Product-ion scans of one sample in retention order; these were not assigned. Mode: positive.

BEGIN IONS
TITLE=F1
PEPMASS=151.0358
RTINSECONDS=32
82.0134 35
86.9933 89
87.9937 11
88.9902 14
96.9881 20
100.0245 22
101.0288 7
105.0037 88
106.0046 11
106.9999 7
110.0090 66
111.0117 10
118.0354 10
123.0156 15
124.0136 9
128.0196 100
129.0203 19
130.0278 5
146.0302 17
END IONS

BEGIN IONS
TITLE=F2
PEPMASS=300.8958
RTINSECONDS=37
84.0813 6
120.0056 5
154.0536 18
163.9706 4
164.0283 6
164.9212 100
166.9183 5
168.0682 5
175.1172 5
176.0356 21
180.8965 16
198.0159 9
223.0192 4
END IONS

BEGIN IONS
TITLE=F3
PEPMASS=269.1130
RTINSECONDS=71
91.0547 4
103.0550 3
110.0337 4
110.0720 7
112.0511 5
119.0473 2
120.0816 7
123.0436 7
129.1027 3
135.0298 15
136.0751 16
137.0795 4
147.0428 3
152.0569 100
153.0424 7
153.0580 7
160.0745 2
165.0554 12
END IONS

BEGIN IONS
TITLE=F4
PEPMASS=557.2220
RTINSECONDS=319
184.0724 6
195.0640 29
213.0735 9
281.0982 49
282.1047 11
299.1111 43
367.1345 30
368.1371 6
385.1455 18
386.1473 5
453.1708 21
454.1775 6
471.1815 16
538.3695 10
557.2210 100
END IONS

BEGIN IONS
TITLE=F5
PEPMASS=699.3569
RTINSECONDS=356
184.0730 6
347.0964 2
361.2314 2
398.2429 7
399.2459 3
537.3041 13
538.3015 2
699.3565 100
END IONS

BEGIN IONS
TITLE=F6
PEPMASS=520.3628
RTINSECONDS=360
86.0938 2
104.1072 9
105.0718 3
125.0000 3
144.1033 4
163.0730 3
184.0733 43
236.1470 7
237.1531 3
258.1075 4
359.1860 3
500.3171 3
518.3263 6
520.3633 100
END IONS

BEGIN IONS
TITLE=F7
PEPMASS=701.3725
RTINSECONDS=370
125.0001 2
184.0732 62
185.0759 3
347.1018 2
401.2318 4
539.3156 8
540.3251 3
644.0029 5
701.3732 100
END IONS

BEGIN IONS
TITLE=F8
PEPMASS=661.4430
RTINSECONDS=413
343.2252 1
643.4399 2
659.4202 3
661.4446 100
END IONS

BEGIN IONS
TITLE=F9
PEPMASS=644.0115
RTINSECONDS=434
601.2615 100
625.4217 90
626.4213 96
641.4269 67
644.0043 81
END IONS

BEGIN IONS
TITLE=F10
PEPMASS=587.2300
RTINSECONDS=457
482.2171 7
483.2178 14
484.2256 6
511.2120 11
512.2131 6
527.2171 12
528.2211 6
543.2397 11
558.0129 10
587.2281 100
END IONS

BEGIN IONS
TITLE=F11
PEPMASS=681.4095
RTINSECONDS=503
184.0733 11
337.0252 6
375.2288 4
393.0861 4
449.2819 3
505.2264 7
509.3086 4
525.1790 7
527.3077 14
528.3157 6
581.2409 17
582.2488 8
589.3475 2
603.3848 7
604.3821 7
621.3927 11
622.3937 4
637.3082 11
638.3100 6
663.3998 5
681.4140 100
END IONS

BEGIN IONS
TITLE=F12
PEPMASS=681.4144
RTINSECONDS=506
184.0743 6
185.0788 2
375.2350 2
449.2829 1
467.2896 2
509.2991 2
511.2765 1
527.3145 11
528.3177 4
589.3569 3
590.3499 2
603.3803 9
604.3841 7
621.3899 10
622.3963 3
663.3973 3
665.4062 2
681.4122 100
END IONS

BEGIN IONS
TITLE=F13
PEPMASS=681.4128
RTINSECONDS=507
109.1034 3
138.0558 2
184.0740 9
311.1609 3
450.2893 2
467.2981 5
509.2932 3
527.3110 8
528.3204 8
589.3475 4
603.3777 15
604.3892 5
621.3948 14
622.3946 7
623.4036 2
663.3979 7
664.3992 3
681.4117 100
END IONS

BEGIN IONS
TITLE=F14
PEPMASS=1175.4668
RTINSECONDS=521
587.2287 100
588.2341 38
589.2439 66
590.2473 19
591.2541 5
END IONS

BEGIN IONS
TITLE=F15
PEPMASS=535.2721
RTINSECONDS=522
176.9913 2
195.0027 6
282.2814 2
341.3026 2
476.2591 3
507.2755 2
508.2789 2
515.2394 2
533.2502 3
535.2720 100
END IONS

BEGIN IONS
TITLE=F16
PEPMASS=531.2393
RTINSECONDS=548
184.8873 2
429.2117 1
430.2223 1
441.2101 2
442.2178 2
443.2234 4
444.2305 2
445.2314 1
456.2297 7
457.2354 5
458.2471 13
459.2515 5
460.2612 3
471.2137 1
474.2052 1
485.2272 2
486.2364 1
487.2444 1
489.2292 1
501.2293 1
502.1996 1
503.2108 1
503.2491 3
504.2534 1
517.2222 1
518.2326 1
529.2240 58
531.2389 100
END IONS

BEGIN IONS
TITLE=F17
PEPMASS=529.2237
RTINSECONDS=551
184.8897 2
429.2028 1
441.2079 2
442.2142 4
443.2188 2
444.2161 1
455.2240 1
456.2322 14
457.2370 8
458.2437 6
459.2493 6
469.2016 1
470.2125 1
483.2172 1
484.2222 1
485.2314 3
486.2072 2
496.1855 1
501.2237 2
502.2308 1
503.2507 2
511.2151 1
516.2138 1
529.2230 100
END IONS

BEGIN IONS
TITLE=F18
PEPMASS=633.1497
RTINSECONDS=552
158.9646 6
184.8876 11
264.2689 9
357.0682 4
633.1492 100
END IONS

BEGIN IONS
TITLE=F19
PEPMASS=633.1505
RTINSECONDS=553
184.8909 7
264.2667 4
355.0766 3
633.1496 100
END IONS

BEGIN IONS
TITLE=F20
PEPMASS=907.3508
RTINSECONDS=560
86.0965 1
226.9497 1
352.8063 1
839.4829 1
840.5016 1
907.3502 100
END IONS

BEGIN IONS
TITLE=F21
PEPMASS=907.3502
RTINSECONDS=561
515.1958 1
907.3496 100
END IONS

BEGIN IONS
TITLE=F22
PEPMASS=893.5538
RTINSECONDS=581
216.9219 2
226.9526 3
538.2328 1
539.2436 100
540.2444 39
541.2454 6
556.2429 2
570.2585 3
583.2308 4
614.2513 5
615.2596 22
616.2621 10
617.2647 2
666.5021 1
893.5581 27
END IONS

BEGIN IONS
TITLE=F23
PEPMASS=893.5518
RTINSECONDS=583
226.9506 2
538.2321 2
539.2423 100
540.2449 39
541.2471 8
542.2327 1
542.4949 1
570.2617 2
583.2390 2
614.2532 4
615.2562 23
616.2608 6
617.2606 2
839.4684 2
893.5521 27
END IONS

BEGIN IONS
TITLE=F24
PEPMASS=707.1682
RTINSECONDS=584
124.9977 4
184.0735 95
185.0757 14
200.9523 4
216.9244 3
226.9557 3
242.8461 3
356.0706 3
357.0681 5
707.1688 100
END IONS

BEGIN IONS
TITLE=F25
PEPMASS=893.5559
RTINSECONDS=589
216.9212 2
226.9514 2
538.2409 2
539.2422 100
540.2453 38
541.2467 7
542.2408 1
570.2643 2
583.2342 2
584.2308 1
614.2476 3
615.2567 20
616.2639 8
617.2636 2
893.5538 25
END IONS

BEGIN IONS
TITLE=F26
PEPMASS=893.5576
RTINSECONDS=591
538.2411 1
539.2418 100
540.2454 42
541.2454 7
542.2466 2
570.2589 1
583.2305 2
584.2365 1
614.2482 4
615.2563 26
616.2625 9
617.2661 2
893.5538 31
END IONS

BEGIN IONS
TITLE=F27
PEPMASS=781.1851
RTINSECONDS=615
90.9754 4
132.9852 4
176.0677 4
184.0773 8
216.9248 13
218.9198 6
226.9530 9
242.8468 5
243.9413 5
299.0698 6
357.0706 5
584.4133 4
781.1872 100
END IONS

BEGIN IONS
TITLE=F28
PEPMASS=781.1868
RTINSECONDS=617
216.9219 8
218.9178 6
226.9529 13
355.0696 4
356.0743 4
357.0685 4
781.1860 100
END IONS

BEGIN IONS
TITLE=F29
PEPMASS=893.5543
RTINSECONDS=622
216.9230 2
218.9184 1
226.9525 4
538.2308 2
539.2429 100
540.2444 33
541.2456 9
570.2642 2
583.2382 2
584.2368 1
585.2416 1
614.2477 3
615.2576 21
616.2613 6
617.2723 1
893.5529 27
END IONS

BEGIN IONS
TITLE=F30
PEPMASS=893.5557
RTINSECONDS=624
226.9507 4
538.2346 2
539.2421 100
540.2451 43
541.1973 1
541.2472 9
542.2508 1
570.2651 2
583.2377 2
584.2358 1
614.2419 2
615.2571 21
616.2629 10
617.2616 1
893.5555 25
END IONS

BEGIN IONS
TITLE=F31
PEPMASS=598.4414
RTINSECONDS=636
90.9755 14
158.9636 30
179.0694 5
200.9512 8
216.9218 8
226.9514 49
356.2180 86
357.2206 16
370.2358 7
598.4410 100
END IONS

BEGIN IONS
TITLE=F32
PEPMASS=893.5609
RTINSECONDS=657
90.9764 2
216.9216 6
226.9523 21
352.8945 4
354.8874 2
362.9253 3
420.8913 4
430.9134 3
539.2398 100
540.2476 34
541.2469 7
583.2313 6
584.2333 2
615.2593 29
616.2665 14
893.5552 50
END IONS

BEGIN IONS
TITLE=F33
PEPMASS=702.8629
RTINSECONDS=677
90.9767 9
158.9641 28
176.0651 6
216.9192 3
218.9180 6
226.9517 100
227.9578 6
294.9403 7
362.9242 16
430.9099 6
634.4065 9
635.4185 7
END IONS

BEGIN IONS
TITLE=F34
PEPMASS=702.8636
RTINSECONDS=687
90.9776 9
158.9650 26
226.9518 100
227.9554 4
294.9389 8
296.0123 4
362.9279 16
430.9095 7
634.4123 13
635.4063 4
END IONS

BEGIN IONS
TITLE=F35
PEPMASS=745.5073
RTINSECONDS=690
83.0606 100
84.0622 7
134.0198 4
135.0021 4
158.9642 7
172.0346 3
216.9218 6
226.9520 17
269.9924 5
270.9824 4
336.9345 7
362.9301 4
685.4333 11
686.4263 5
END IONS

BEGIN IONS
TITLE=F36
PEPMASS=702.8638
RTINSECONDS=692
90.9775 8
158.9636 26
176.0644 2
216.9207 3
226.9515 100
294.9392 4
362.9264 14
430.9181 3
634.4121 16
635.4196 5
636.4224 3
END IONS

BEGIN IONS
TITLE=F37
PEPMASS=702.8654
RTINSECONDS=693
90.9765 5
158.9638 17
159.9673 3
216.9233 3
226.9516 100
294.9414 4
362.9232 14
430.9127 4
634.4121 10
635.4109 3
END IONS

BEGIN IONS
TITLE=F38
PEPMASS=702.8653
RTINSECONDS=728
90.9759 6
158.9635 24
162.0501 4
226.9520 100
227.9503 4
294.9380 7
362.9263 15
430.9111 8
634.4083 10
635.4184 3
636.4063 4
END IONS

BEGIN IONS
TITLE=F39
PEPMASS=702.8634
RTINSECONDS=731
90.9775 5
158.9638 29
162.9987 2
226.9509 100
227.9556 6
294.9389 7
362.9272 14
430.9126 3
634.4069 5
635.4107 2
END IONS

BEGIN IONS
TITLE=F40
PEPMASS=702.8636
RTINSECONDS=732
90.9761 10
158.9645 30
159.9714 4
226.9512 100
227.9567 3
294.9431 4
297.0009 2
362.9274 13
430.9109 5
497.2663 2
634.4095 11
END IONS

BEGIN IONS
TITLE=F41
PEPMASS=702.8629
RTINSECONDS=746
90.9768 6
158.9644 23
226.9518 100
227.9550 3
294.9394 5
362.9262 17
363.9308 1
430.9145 8
END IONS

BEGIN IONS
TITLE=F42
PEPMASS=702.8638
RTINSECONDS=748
90.9773 4
158.9646 28
184.0731 12
200.9525 1
226.9516 100
227.9550 5
228.9608 1
291.9071 2
294.9392 5
362.9274 11
430.9117 7
END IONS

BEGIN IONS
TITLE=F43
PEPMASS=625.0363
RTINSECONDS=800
331.9531 1
351.9609 1
393.9708 3
413.9778 2
415.9724 2
455.9875 2
475.9941 2
477.9895 5
540.0063 12
541.0082 2
558.0159 4
622.0288 100
623.0319 19
END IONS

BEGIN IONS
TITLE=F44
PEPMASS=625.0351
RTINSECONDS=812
331.9541 1
351.9603 1
393.9713 2
413.9778 2
415.9733 2
455.9869 2
475.9951 3
477.9894 5
540.0070 12
541.0081 2
558.0166 4
622.0291 100
623.0323 18
END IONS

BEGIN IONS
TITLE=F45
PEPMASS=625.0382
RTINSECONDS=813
331.9547 1
393.9712 2
413.9757 2
415.9731 1
455.9880 2
475.9934 2
477.9890 4
540.0065 12
541.0083 2
558.0159 4
622.0285 100
623.0318 18
END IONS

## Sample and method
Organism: Kyphosus
Acquired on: maXis
Run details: extract: 50% MeOH/H2O; method: polar C18, ESI positive, DDA, maXis HD; material: gut digesta; gut section: hindgut 1
Title: Fishgut Samples from Kona June 2019
